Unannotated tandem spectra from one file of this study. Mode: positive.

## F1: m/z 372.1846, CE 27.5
1) 349.1685|100
2) 331.1574|17
3) 372.1845|11
4) 56.9656|8
5) 217.0746|7
6) 367.1786|5
7) 203.0589|4
8) 146.9966|3

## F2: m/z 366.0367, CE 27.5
1) 261.0305|100
2) 301.0104|67
3) 219.0201|34
4) 343.0214|25
5) 277.0104|24
6) 177.0094|23
7) 282.9998|22
8) 342.0192|20
9) 279.0084|15
10) 259.0002|12
11) 361.0331|10
12) 302.0116|9
13) 119.0191|9
14) 234.9992|8

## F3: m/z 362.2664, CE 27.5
1) 362.2664|100
2) 69.0708|1
3) 91.0545|1
4) 208.1651|1

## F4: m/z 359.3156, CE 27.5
1) 57.0708|100
2) 71.0863|80
3) 341.3052|75
4) 95.0861|74
5) 81.0705|40
6) 85.1018|38
7) 83.0862|33
8) 67.0551|28
9) 97.1019|26
10) 109.1015|24
11) 69.0708|23
12) 55.0550|17
13) 296.2946|15
14) 123.1168|14

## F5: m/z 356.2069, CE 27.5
1) 333.1910|100
2) 356.2070|14
3) 315.1802|11
4) 351.2015|8
5) 334.1935|7
6) 309.1906|6
7) 291.1805|5
8) 77.0091|5
9) 95.0193|3
10) 255.1427|3

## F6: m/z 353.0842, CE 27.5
1) 353.0838|100
2) 85.0289|9
3) 263.0605|9
4) 191.0391|8
5) 190.9873|6
6) 56.9657|6
7) 208.9960|6
8) 161.0295|5
9) 57.0342|5
10) 97.0287|5
11) 157.8059|4
12) 236.0788|4
13) 144.9807|4
14) 124.0312|4

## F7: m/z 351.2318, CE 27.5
1) 351.2295|100
2) 119.0859|74
3) 121.1012|67
4) 93.0705|60
5) 105.0704|60
6) 145.1013|52
7) 107.0859|49
8) 131.0855|47
9) 157.1015|47
10) 95.0861|46
11) 91.0549|45
12) 133.1014|43
13) 79.0548|39
14) 81.0707|39

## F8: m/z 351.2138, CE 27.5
1) 351.2140|100
2) 271.1399|4
3) 333.1913|3
4) 253.1288|3
5) 215.1131|3
6) 243.1443|2
7) 81.0704|1
8) 233.1227|1
9) 315.1830|1
10) 77.0092|1
11) 79.0553|1
12) 257.1237|1
13) 81.0000|1

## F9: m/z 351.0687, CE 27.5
1) 351.0692|100
2) 121.0165|21
3) 249.0261|20
4) 217.0018|19
5) 133.0162|12
6) 173.0297|12
7) 119.0189|10
8) 170.9958|10
9) 231.0179|9
10) 289.0775|9
11) 185.0300|8
12) 177.0073|7
13) 157.0348|6
14) 189.0062|6

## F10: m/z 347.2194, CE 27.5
1) 347.2191|100
2) 193.0502|3
3) 57.0706|3
4) 55.0550|3
5) 119.0855|3
6) 83.0862|2
7) 95.0860|2
8) 149.0231|2
9) 105.0703|2
10) 209.1146|2
11) 136.0622|2
12) 70.0659|2
13) 81.0707|2
14) 221.1146|1

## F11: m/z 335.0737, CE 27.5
1) 335.0735|100
2) 69.9882|25
3) 73.9830|6
4) 55.9432|5

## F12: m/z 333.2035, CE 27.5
1) 333.2035|100
2) 105.0700|2
3) 133.1014|2
4) 71.0586|2
5) 97.0652|2
6) 98.9850|1
7) 67.0550|1
8) 107.0856|1
9) 147.1167|1
10) 193.0504|1
11) 81.0706|1
12) 93.0702|1
13) 119.0864|1
14) 77.0089|1

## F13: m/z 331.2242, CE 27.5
1) 331.2243|100
2) 98.9847|8
3) 70.1938|1
4) 176.9897|1

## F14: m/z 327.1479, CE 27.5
1) 327.1477|100
2) 98.9845|93
3) 285.1371|57
4) 56.9656|42
5) 116.9863|40
6) 241.1110|37
7) 98.9758|32
8) 134.9965|31
9) 223.1006|27
10) 297.1367|19
11) 173.0485|12
12) 174.9924|12
13) 187.0639|12
14) 70.9812|10

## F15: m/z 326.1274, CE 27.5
1) 98.9846|100
2) 174.9913|24
3) 285.0629|22
4) 189.0061|16
5) 259.1220|13
6) 56.9655|9
7) 303.1104|7
8) 285.1003|7
9) 116.9949|6
10) 241.1112|6
11) 130.9998|5
12) 203.0210|5
13) 143.0005|5
14) 116.9857|5

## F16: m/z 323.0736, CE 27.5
1) 323.0742|100
2) 248.8967|16
3) 143.0193|7
4) 65.9601|6
5) 112.0556|6

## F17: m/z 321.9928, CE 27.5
1) 219.0201|100
2) 298.9778|34
3) 256.9754|13
4) 177.0097|11
5) 220.0211|7
6) 242.0362|5
7) 98.9759|5
8) 116.9862|5
9) 134.9966|5
10) 201.0095|4
11) 321.9926|4
12) 274.9768|3

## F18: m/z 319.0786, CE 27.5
1) 56.9656|100
2) 301.1181|87
3) 119.0189|57
4) 208.9982|56
5) 114.8930|56
6) 274.8706|47
7) 217.0201|46
8) 145.0354|45
9) 173.0302|41

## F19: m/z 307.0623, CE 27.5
1) 261.0307|100
2) 219.0201|24
3) 177.0095|16
4) 119.0192|7
5) 243.0194|5
6) 284.0483|4
7) 137.0297|3

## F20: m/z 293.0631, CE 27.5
1) 293.0634|100
2) 161.0295|13
3) 203.0404|5
4) 139.0050|4
5) 126.1194|4
6) 200.9152|4

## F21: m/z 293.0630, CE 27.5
1) 293.0634|100
2) 69.3684|22
3) 69.3718|5
4) 72.3768|2
5) 98.5974|2
6) 71.6023|2
7) 54.8159|2
8) 87.2410|2
9) 85.6882|2
10) 128.5884|2

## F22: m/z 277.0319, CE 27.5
1) 277.0320|100
2) 98.9757|35
3) 161.0295|33
4) 56.9657|32
5) 132.1116|17

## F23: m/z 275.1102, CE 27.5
1) 275.1100|100
2) 119.0190|2
3) 56.9655|2
4) 84.0812|2
5) 161.0295|2
6) 125.0714|1
7) 136.0617|1
8) 190.9863|1
9) 70.9494|1
10) 131.0184|1
11) 143.0190|1
12) 85.0287|1
13) 98.9756|1
14) 232.9960|1

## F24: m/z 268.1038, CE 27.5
1) 136.0618|100

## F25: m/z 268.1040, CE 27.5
1) 136.0618|100
2) 268.1039|4

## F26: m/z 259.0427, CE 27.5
1) 259.0427|100
2) 114.0555|5
3) 84.0814|4
4) 56.9655|3
5) 84.0450|3
6) 70.0658|2
7) 98.9759|2
8) 116.9861|2
9) 86.0968|2
10) 213.0915|2
11) 222.9315|2
12) 72.0812|2
13) 243.9041|2
14) 125.8590|1

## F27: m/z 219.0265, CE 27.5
1) 72.0814|100
2) 86.0971|92
3) 74.0607|83
4) 219.0280|61
5) 84.0816|60
6) 116.9862|45
7) 203.1451|42
8) 84.0447|36
9) 134.9965|35
10) 73.0040|33
11) 63.9133|27

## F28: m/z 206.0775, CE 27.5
1) 142.0350|100
2) 119.0192|98
3) 183.0617|81
4) 137.0295|70
5) 160.0455|55
6) 201.0723|35
7) 183.9761|27
8) 159.0616|22
9) 121.9756|20
10) 141.0511|16
11) 160.9598|13
12) 80.9496|13
13) 165.9650|12
14) 56.9657|12

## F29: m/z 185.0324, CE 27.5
1) 120.0201|100
2) 119.0193|79
3) 138.0302|63
4) 143.0371|36
5) 137.0297|32

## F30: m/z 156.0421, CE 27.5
1) 156.0421|100
2) 130.0630|26
3) 74.0972|24
4) 96.9692|4
5) 112.0526|1

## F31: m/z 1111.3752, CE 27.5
1) 225.0796|100
2) 243.0903|47
3) 327.1112|24
4) 369.1218|23
5) 267.0901|19
6) 285.1007|16
7) 575.1644|15
8) 411.1325|9
9) 345.1218|7
10) 429.1431|7
11) 489.1644|6
12) 531.1749|6
13) 471.1537|5
14) 303.1113|4

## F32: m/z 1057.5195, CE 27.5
1) 1057.5198|100
2) 815.4250|79
3) 283.1328|43
4) 633.4005|38
5) 717.4581|28
6) 491.2903|27
7) 309.1120|22
8) 381.2535|18
9) 425.2433|15
10) 517.2694|15
11) 407.2326|15
12) 301.1432|12
13) 265.1220|11
14) 284.1162|10

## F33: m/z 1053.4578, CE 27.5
1) 993.4354|100
2) 1011.4470|46
3) 545.3151|22
4) 527.3041|21
5) 279.0388|14
6) 161.0122|14
7) 170.9965|11
8) 189.0070|10
9) 98.9758|10
10) 162.9915|10
11) 116.9861|10
12) 177.0068|9
13) 615.3192|7
14) 509.2935|7

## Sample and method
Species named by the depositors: Taraxacum mongolicum
MS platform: Q Exactive
Dataset: Reference metabolome of Taraxacum mongolicum, several tissues, redundant spectra removed
